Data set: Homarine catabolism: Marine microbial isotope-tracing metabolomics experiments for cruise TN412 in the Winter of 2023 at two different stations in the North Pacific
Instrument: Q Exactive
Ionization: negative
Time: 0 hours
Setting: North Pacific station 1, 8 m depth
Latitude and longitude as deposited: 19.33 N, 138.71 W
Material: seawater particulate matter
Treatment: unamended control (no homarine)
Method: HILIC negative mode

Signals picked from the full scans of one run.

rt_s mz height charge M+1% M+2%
1297 135.944 7.5e5 1 6 -
1298 61.000 4.7e5 - - -
1299 61.987 9.3e5 - - -
1303 106.040 1.1e6 - - -
1303 83.024 4.4e5 - - -
1303 120.971 4.0e5 - - -
1303 109.040 3.6e5 - - -
1303 91.029 2.7e5 - - -
1306 61.987 8.5e5 - - -
1309 61.001 4.1e5 - - -
1313 90.970 4.4e5 - - -
1317 80.964 4.3e5 - - -
1328 61.987 8.2e5 - - -
1336 61.987 8.1e5 - - -
1339 80.964 4.3e5 - - -
1343 106.040 6.2e5 - - -
1346 61.987 8.4e5 - - -
1351 61.987 8.4e5 - - -
1351 120.971 3.7e5 - - -
1353 118.008 2.6e5 - - -
1359 61.987 7.8e5 - - -
1366 80.964 4.5e5 - - -
1366 120.971 4.3e5 - - -
1369 106.040 1.4e6 - - -
1369 107.035 3.5e5 - - -
1369 132.056 3.2e5 - - -
1369 91.029 2.8e5 - - -
1372 61.987 6.7e5 - - -
1372 90.970 4.5e5 - - -
1372 120.971 4.4e5 - - -
1379 61.987 6.9e5 - - -
1381 135.944 4.4e5 - - -
1383 61.996 3.7e5 - - -
1386 120.971 5.0e5 - - -
1387 154.971 4.2e5 - - -
1396 90.970 6.9e5 - - -
1405 61.987 5.8e5 - - -
1408 116.927 2.6e5 - - -
1411 136.051 8.1e5 - - -
1411 98.024 6.1e5 - - -
1411 61.987 5.7e5 - - -
1413 94.992 4.0e6 - - -
1414 134.035 5.5e5 - - -
1414 125.035 4.8e5 - - -
1417 107.024 8.0e5 - - -
1417 95.024 8.0e5 - - -
1417 93.008 3.6e5 - - -
1418 61.987 5.9e5 - - -
1420 105.045 4.7e5 - - -
1421 122.967 5.2e5 - - -
1421 124.051 5.1e5 - - -
1421 61.001 4.6e5 - - -
1421 121.051 3.9e5 - - -
1422 96.008 8.3e5 - - -
1423 83.024 6.1e6 1 3 -
1423 106.040 6.0e6 1 5 1
1423 109.040 4.9e6 1 6 -
1423 68.013 4.4e6 1 4 -
1423 91.029 2.3e6 1 7 3
1423 122.035 2.1e6 1 6 3
1423 136.051 1.9e6 1 8 -
1423 148.051 1.6e6 1 8 -
1423 107.035 1.5e6 1 6 -
1423 92.024 1.5e6 1 4 -
1423 82.029 1.5e6 1 5 14
1423 65.013 1.4e6 - - -
1423 98.024 1.4e6 - - -
1423 107.024 1.4e6 1 7 -
1423 95.024 1.4e6 1 3 -
1423 86.024 1.2e6 - - -
1423 125.035 1.2e6 - - -
1423 134.035 1.1e6 1 9 -
1423 132.056 1.1e6 1 7 -
1423 65.997 1.0e6 - - -
1423 66.009 9.8e5 - - -
1423 99.019 9.4e5 - - -
1423 108.019 9.3e5 - - -
1423 111.019 8.9e5 - - -
1423 97.040 8.3e5 - - -
1423 163.062 8.2e5 - - -
1423 105.045 8.0e5 - - -
1423 137.035 8.0e5 1 7 -
1423 145.051 7.8e5 - - -
1423 121.040 7.8e5 - - -
1423 113.035 7.7e5 - - -
1423 110.035 7.4e5 - - -
1423 81.045 7.3e5 - - -
1423 75.008 7.2e5 - - -
1423 152.046 7.2e5 - - -
1423 119.024 6.9e5 - - -
1423 69.008 6.6e5 - - -
1423 140.046 6.3e5 - - -
1423 93.008 5.9e5 - - -
1423 175.062 5.6e5 - - -
1423 80.964 5.5e5 - - -
1423 76.987 5.4e5 - - -
1423 118.040 5.4e5 - - -
1423 164.046 5.4e5 - - -
1423 123.019 5.1e5 - - -
1423 123.055 5.1e5 - - -
1423 120.056 5.0e5 1 14 -
1423 130.040 5.0e5 - - -
1423 94.029 4.9e5 - - -
1423 114.019 4.9e5 - - -
1423 166.061 4.9e5 - - -
1423 150.066 4.9e5 - - -
1423 111.055 4.8e5 - - -
1423 150.030 4.7e5 - - -
1423 138.030 4.7e5 - - -
1423 149.046 4.4e5 - - -
1423 131.035 4.4e5 - - -
1423 82.040 4.3e5 - - -
1423 72.992 4.3e5 - - -
1423 139.050 4.3e5 - - -
1423 146.035 4.1e5 - - -
1423 127.050 4.1e5 - - -
1423 85.003 3.9e5 - - -
1423 138.066 3.8e5 - - -
1423 98.035 3.8e5 - - -
1423 84.019 3.7e5 - - -
1423 133.051 3.7e5 - - -
1423 161.046 3.7e5 - - -
1423 162.066 3.7e5 - - -
1423 90.009 3.7e5 - - -
1423 120.019 3.7e5 - - -
1423 189.078 3.6e5 - - -
1423 126.030 3.4e5 - - -
1423 67.029 3.3e5 - - -
1423 160.051 3.3e5 - - -
1423 133.040 3.3e5 - - -
1423 159.067 3.3e5 - - -
1423 110.024 3.2e5 - - -
1423 141.030 3.1e5 - - -
1423 76.003 3.1e5 - - -
1423 179.057 3.1e5 - - -
1423 178.062 3.0e5 - - -
1423 135.019 2.9e5 - - -
1423 94.004 2.9e5 - - -
1423 84.008 2.9e5 - - -
1423 100.003 2.8e5 - - -
1423 154.061 2.8e5 - - -
1423 157.051 2.8e5 - - -
1423 187.062 2.7e5 - - -
1423 137.046 2.7e5 - - -
1423 97.003 2.6e5 - - -
1423 147.067 2.6e5 - - -
1423 191.057 2.6e5 - - -
1423 193.073 2.5e5 - - -
1423 73.016 2.5e5 - - -
1423 135.030 2.4e5 - - -
1424 248.973 2.4e6 - - -
1424 96.959 1.5e6 - - -
1424 61.987 1.5e6 - - -
1424 100.984 1.1e6 - - -
1424 188.939 2.9e5 - - -
1427 90.970 5.3e5 - - -
1435 136.051 6.4e5 - - -
1438 90.970 5.2e5 - - -
1439 98.024 6.3e5 - - -
1443 61.001 3.2e5 - - -
1446 98.024 7.6e5 - - -
1446 95.024 6.6e5 - - -
1447 80.964 6.5e5 - - -
1450 98.024 9.3e5 - - -
1451 80.964 7.2e5 - - -
1458 226.054 2.8e5 - - -
1460 200.957 2.5e5 - - -
1461 266.929 3.1e5 - - -
1463 119.024 5.9e5 - - -
1463 143.107 2.9e5 - - -
1463 133.040 2.5e5 - - -
1464 93.033 3.3e5 - - -
1467 107.024 1.2e6 - - -
1467 137.035 8.1e5 - - -
1467 94.029 4.0e5 - - -
1467 399.871 2.7e5 - - -
1468 141.030 2.8e5 - - -
1470 386.881 2.7e5 - - -
1470 438.866 2.5e5 - - -
1471 68.013 5.5e6 - - -
1471 107.024 2.2e6 - - -
1471 98.024 2.0e6 - - -
1471 122.035 1.9e6 - - -
1471 136.051 1.5e6 - - -
1471 66.009 1.3e6 - - -
1471 125.035 1.3e6 - - -
1471 108.019 1.2e6 - - -
1471 96.008 1.1e6 - - -
1471 99.019 1.1e6 - - -
1471 111.019 1.1e6 - - -
1471 69.008 9.9e5 - - -
1471 121.040 9.7e5 - - -
1471 97.040 9.2e5 - - -
1471 110.035 6.3e5 - - -
1471 93.008 6.0e5 - - -
1471 71.982 5.5e5 - - -
1471 111.055 5.1e5 - - -
1471 120.019 4.4e5 - - -
1471 84.008 4.4e5 - - -
1471 131.035 4.0e5 - - -
1471 67.029 4.0e5 - - -
1471 146.035 3.8e5 - - -
1471 87.008 3.6e5 - - -
1471 110.024 3.5e5 - - -
1471 82.040 3.5e5 - - -
1471 154.061 3.4e5 - - -
1471 126.030 3.3e5 - - -
1471 110.043 3.0e5 - - -
1471 76.003 3.0e5 - - -
1471 193.073 2.9e5 - - -
1471 100.039 2.8e5 - - -
1471 116.024 2.8e5 - - -
1471 372.894 2.7e5 - - -
1471 135.019 2.6e5 - - -
1471 138.066 2.4e5 - - -
1472 62.996 4.3e6 - - -
1473 90.009 4.0e5 - - -
1473 140.977 5.0e6 - - -
1473 127.050 3.0e5 - - -
1474 758.784 4.1e5 - - -
1475 431.868 1.0e6 - - -
1475 166.061 4.2e5 - - -
1475 774.751 2.9e5 - - -
1475 143.107 2.9e5 - - -
1475 213.073 2.6e5 - - -
1477 261.918 2.5e5 - - -
1477 191.057 2.5e5 - - -
1478 485.854 3.7e5 - - -
1478 168.972 2.5e5 - - -
1478 121.028 2.5e5 - - -
1479 166.957 1.1e7 - - -
1479 62.996 4.4e6 - - -
1479 621.815 1.4e6 - - -
1479 468.856 5.8e5 - - -
1479 558.818 2.8e5 - - -
1479 214.081 2.5e5 - - -
1480 228.932 7.4e7 - - -
1480 162.959 6.8e7 - - -
1480 440.861 2.5e7 - - -
1480 184.967 6.4e6 - - -
1480 526.827 3.7e6 - - -
1480 508.836 6.5e5 - - -
1480 866.717 5.9e5 - - -
1480 738.112 5.6e5 - - -
1480 864.718 4.6e5 - - -
1480 754.751 4.2e5 - - -
1480 402.372 4.2e5 - - -
1480 689.452 4.1e5 - - -
1480 124.971 4.0e5 - - -
1481 188.939 3.1e7 - - -
1481 122.967 2.5e7 - - -
1481 613.298 2.5e6 - - -
1481 767.415 2.0e6 - - -
1481 707.771 1.5e6 - - -
1481 495.842 9.8e5 - - -
1481 61.000 7.4e5 - - -
1481 527.330 7.3e5 - - -
1481 838.391 5.4e5 - - -
1481 303.909 4.8e5 - - -
1481 768.083 4.3e5 - - -
1481 313.918 3.9e5 - - -
1481 62.996 4.6e6 - - -
1481 652.817 5.8e5 - - -
1481 769.770 5.3e5 - - -
1482 560.817 1.7e6 - - -
1482 825.729 1.7e6 - - -
1482 845.726 6.2e5 - - -
1482 183.983 6.2e5 - - -
1482 747.789 5.3e5 - - -
1482 761.254 2.5e5 - - -
1483 100.984 2.5e7 - - -
1483 161.975 6.0e5 - - -
1483 752.766 5.1e5 - - -
1483 760.096 4.0e5 - - -
1484 822.753 5.6e5 - - -
1484 833.744 5.3e5 - - -
1484 697.107 4.4e5 - - -
1485 294.904 5.8e7 - - -
1485 612.797 2.9e7 1 11 -
1485 824.726 1.3e7 - - -
1485 718.762 1.2e7 1 11 -
1485 632.792 9.8e6 1 14 -
1485 579.810 9.4e6 1 11 -
1485 96.987 3.9e6 - - -
1485 654.788 3.5e6 1 13 -
1485 683.440 2.9e6 - - -
1485 844.722 2.5e6 - - -
1485 732.093 2.2e6 - - -
1485 633.294 1.6e6 2 82 -
1485 666.281 1.6e6 - - -
1485 719.263 1.4e6 2 90 -
1485 686.778 1.1e6 - - -
1485 749.761 1.1e6 - - -
1485 739.259 1.1e6 - - -
1485 772.245 1.0e6 2 79 -
1485 780.760 8.5e5 - - -
1485 655.290 6.9e5 2 68 -
1485 724.773 5.8e5 - - -
1485 708.271 4.6e5 - - -
1485 87.044 3.3e5 - - -
1485 687.279 3.1e5 - - -
1485 261.918 3.0e5 - - -
1486 559.815 1.3e7 - - -
1486 206.950 5.9e6 - - -
1486 771.743 4.3e6 1 19 -
1486 348.388 4.0e6 - - -
1486 802.740 2.2e6 - - -
1486 754.083 2.2e6 - - -
1486 789.404 1.9e6 - - -
1486 696.776 1.8e6 - - -
1486 389.877 1.4e6 - - -
1486 760.753 1.0e6 - - -
1486 746.755 7.3e5 - - -
1486 165.973 6.9e5 - - -
1486 789.739 5.3e5 - - -
1486 719.430 5.0e5 - - -
1486 702.792 4.1e5 - - -
1486 90.009 3.1e5 - - -
1486 213.073 2.5e5 - - -
1487 506.832 1.9e7 - - -
1487 665.779 9.8e6 1 13 -
1487 312.914 7.1e6 - - -
1487 140.977 5.6e6 - - -
1487 791.740 3.1e6 1 18 -
1487 601.806 2.1e6 - - -
1487 560.316 1.8e6 - - -
1487 877.708 1.6e6 - - -
1487 838.057 1.2e6 - - -
1487 271.938 9.4e5 - - -
1487 727.780 7.4e5 - - -
1487 758.752 7.1e5 - - -
1487 792.243 7.0e5 2 80 -
1487 548.827 6.2e5 - - -
1487 377.902 5.8e5 - - -
1487 767.749 5.2e5 - - -
1487 895.369 4.8e5 - - -
1487 717.446 4.7e5 - - -
1487 695.465 2.8e5 - - -
1487 386.881 2.5e5 - - -
1488 400.868 9.7e7 1 6 -
1488 334.896 6.1e7 - - -
1488 347.886 4.3e7 - - -
1488 367.882 4.3e7 - - -
1488 685.775 7.9e6 - - -
1488 738.757 5.8e6 1 14 -
1488 453.850 5.4e6 - - -
1488 686.277 1.4e6 - - -
1488 580.312 1.3e6 - - -
1488 648.119 1.3e6 - - -
1488 716.789 1.0e6 - - -
1488 420.864 8.4e5 - - -
1488 547.829 8.3e5 - - -
1488 736.799 6.6e5 - - -
1488 754.417 6.5e5 3 93 -
1488 694.807 6.3e5 - - -
1488 123.019 4.5e5 - - -
1488 417.895 3.5e5 - - -
1488 626.130 2.9e5 - - -
1489 144.975 1.6e7 1 3 2
1489 83.024 6.5e6 1 4 -
1489 401.370 4.9e6 - - -
1489 109.040 3.7e6 - - -
1489 95.024 1.4e6 - - -
1489 537.833 1.3e6 - - -
1489 86.024 1.2e6 - - -
1489 75.008 1.2e6 - - -
1489 113.035 1.1e6 - - -
1489 65.997 1.0e6 - - -
1489 82.029 9.9e5 - - -
1489 674.798 9.7e5 - - -
1489 205.965 8.4e5 - - -
1489 311.930 7.8e5 - - -
1489 730.783 6.2e5 - - -
1489 800.771 5.1e5 - - -
1489 855.726 4.9e5 - - -
1489 811.762 4.7e5 - - -
1489 825.060 4.5e5 - - -
1489 817.398 4.1e5 - - -
1490 268.925 2.0e7 - - -
1490 590.815 2.0e6 - - -
1490 643.797 1.6e6 - - -
1490 568.833 1.5e6 - - -
1490 454.352 1.0e6 - - -
1490 663.807 9.2e5 - - -
1490 683.775 8.4e5 - - -
1490 610.824 8.0e5 - - -
1490 825.228 7.9e5 - - -
1490 682.124 4.8e5 - - -
1490 515.851 4.2e5 - - -
1490 473.860 3.9e5 - - -
1490 94.029 3.7e5 - - -
1490 315.902 2.8e5 - - -
1490 732.428 7.4e5 - - -
1490 602.308 7.3e5 - - -
1490 661.451 7.0e5 - - -
1490 697.440 3.6e5 - - -
1491 860.047 7.3e5 - - -
1491 719.096 7.1e5 - - -
1491 897.705 5.9e5 - - -
1491 127.050 3.4e5 - - -
